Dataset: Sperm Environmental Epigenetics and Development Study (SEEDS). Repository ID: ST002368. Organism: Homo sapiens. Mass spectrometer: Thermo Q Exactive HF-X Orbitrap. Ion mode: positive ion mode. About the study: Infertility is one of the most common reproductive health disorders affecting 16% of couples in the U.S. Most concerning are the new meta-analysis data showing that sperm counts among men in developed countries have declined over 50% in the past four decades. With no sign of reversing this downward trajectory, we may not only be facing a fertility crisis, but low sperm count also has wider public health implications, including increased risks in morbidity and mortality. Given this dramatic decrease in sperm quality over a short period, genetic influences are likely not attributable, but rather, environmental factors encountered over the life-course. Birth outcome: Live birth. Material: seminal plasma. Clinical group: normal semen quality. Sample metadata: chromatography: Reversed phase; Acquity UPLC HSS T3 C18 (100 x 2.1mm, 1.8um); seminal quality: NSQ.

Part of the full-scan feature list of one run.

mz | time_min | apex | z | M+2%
102.115 | 1.06 | 3.3e6 | - | -
360.140 | 1.06 | 3.2e6 | - | -
94.536 | 1.06 | 3.1e6 | - | -
379.148 | 1.06 | 2.8e6 | - | -
289.127 | 1.06 | 2.5e6 | - | -
185.092 | 1.06 | 2.4e6 | - | -
112.076 | 1.06 | 1.9e6 | - | -
94.537 | 1.06 | 1.9e6 | - | -
207.966 | 1.06 | 1.9e6 | - | -
144.958 | 1.06 | 1.8e6 | - | -
162.969 | 1.06 | 1.8e6 | - | -
207.018 | 1.06 | 1.7e6 | - | -
167.570 | 1.06 | 1.5e6 | - | -
188.968 | 1.06 | 1.4e6 | - | -
349.622 | 1.06 | 1.3e6 | - | -
176.985 | 1.06 | 1.3e6 | - | -
124.039 | 1.06 | 1.2e6 | - | -
122.974 | 1.06 | 1.1e6 | - | -
193.987 | 1.06 | 1.1e6 | - | -
185.042 | 1.06 | 1.1e6 | - | -
368.167 | 1.08 | 2.3e7 | - | -
233.982 | 1.08 | 1.6e7 | - | -
113.021 | 1.08 | 1.4e7 | - | -
234.990 | 1.08 | 9.8e6 | - | -
145.134 | 1.08 | 7.2e6 | - | -
351.158 | 1.08 | 6.8e6 | - | -
112.039 | 1.08 | 5.8e6 | - | -
203.223 | 1.08 | 5.2e6 | - | -
309.640 | 1.08 | 5.0e6 | - | -
155.530 | 1.08 | 5.0e6 | 2 | -
315.019 | 1.08 | 4.6e6 | - | -
265.023 | 1.08 | 4.2e6 | - | -
119.018 | 1.08 | 4.2e6 | - | -
135.003 | 1.08 | 4.0e6 | - | -
110.013 | 1.08 | 4.0e6 | - | -
219.018 | 1.08 | 3.6e6 | - | -
90.948 | 1.08 | 3.1e6 | - | -
104.963 | 1.08 | 2.8e6 | - | -
205.029 | 1.08 | 2.7e6 | - | -
230.042 | 1.08 | 2.5e6 | - | -
237.028 | 1.08 | 2.5e6 | - | -
132.026 | 1.08 | 2.3e6 | - | -
116.963 | 1.08 | 2.1e6 | - | -
205.987 | 1.08 | 2.0e6 | - | -
208.974 | 1.08 | 2.0e6 | - | -
279.988 | 1.08 | 2.0e6 | - | -
176.083 | 1.08 | 1.8e6 | - | -
236.990 | 1.08 | 1.8e6 | - | -
150.053 | 1.08 | 1.8e6 | - | -
151.977 | 1.08 | 1.7e6 | - | -
257.013 | 1.08 | 1.6e6 | - | -
309.049 | 1.08 | 1.5e6 | - | -
280.995 | 1.08 | 1.4e6 | - | -
222.990 | 1.08 | 1.4e6 | - | -
192.964 | 1.08 | 1.4e6 | - | -
251.993 | 1.08 | 1.3e6 | - | -
201.007 | 1.08 | 1.2e6 | - | -
167.030 | 1.08 | 1.2e6 | - | -
266.008 | 1.08 | 1.1e6 | - | -
188.985 | 1.08 | 1.0e6 | - | -
191.967 | 1.08 | 1.0e6 | - | -
104.053 | 1.10 | 2.1e7 | - | -
98.984 | 1.10 | 2.1e7 | - | -
170.118 | 1.10 | 8.1e6 | - | -
262.140 | 1.10 | 3.2e6 | - | -
134.974 | 1.10 | 1.1e6 | - | -
147.029 | 1.11 | 2.5e7 | - | -
131.034 | 1.11 | 1.4e7 | - | -
161.010 | 1.11 | 1.2e7 | - | -
220.118 | 1.11 | 4.8e6 | - | -
184.133 | 1.11 | 3.6e6 | - | -
200.092 | 1.11 | 3.2e6 | - | -
215.139 | 1.11 | 2.9e6 | - | -
202.191 | 1.11 | 2.6e6 | - | -
184.097 | 1.11 | 2.4e6 | - | -
115.039 | 1.11 | 2.2e6 | - | -
185.067 | 1.11 | 2.2e6 | - | -
144.605 | 1.11 | 2.1e6 | - | -
163.060 | 1.11 | 1.5e6 | - | -
142.086 | 1.11 | 1.5e6 | - | -
247.140 | 1.13 | 2.6e7 | - | -
406.146 | 1.13 | 2.3e7 | - | -
296.650 | 1.13 | 2.2e7 | - | -
400.846 | 1.13 | 1.7e7 | 3 | -
231.098 | 1.13 | 1.2e7 | 1 | -
138.055 | 1.13 | 1.1e7 | - | -
300.886 | 1.13 | 7.7e6 | - | -
301.137 | 1.13 | 3.8e6 | - | -
465.183 | 1.13 | 3.6e6 | - | -
157.072 | 1.13 | 2.7e6 | - | -
216.087 | 1.13 | 2.4e6 | - | -
225.060 | 1.13 | 2.2e6 | - | -
216.022 | 1.13 | 1.7e6 | - | -
171.029 | 1.14 | 2.5e7 | - | -
437.973 | 1.14 | 2.5e7 | - | -
143.034 | 1.14 | 1.6e7 | - | -
393.983 | 1.14 | 1.2e7 | - | -
158.017 | 1.14 | 9.9e6 | 1 | -
176.027 | 1.14 | 9.4e6 | - | -
199.083 | 1.14 | 8.3e6 | - | -
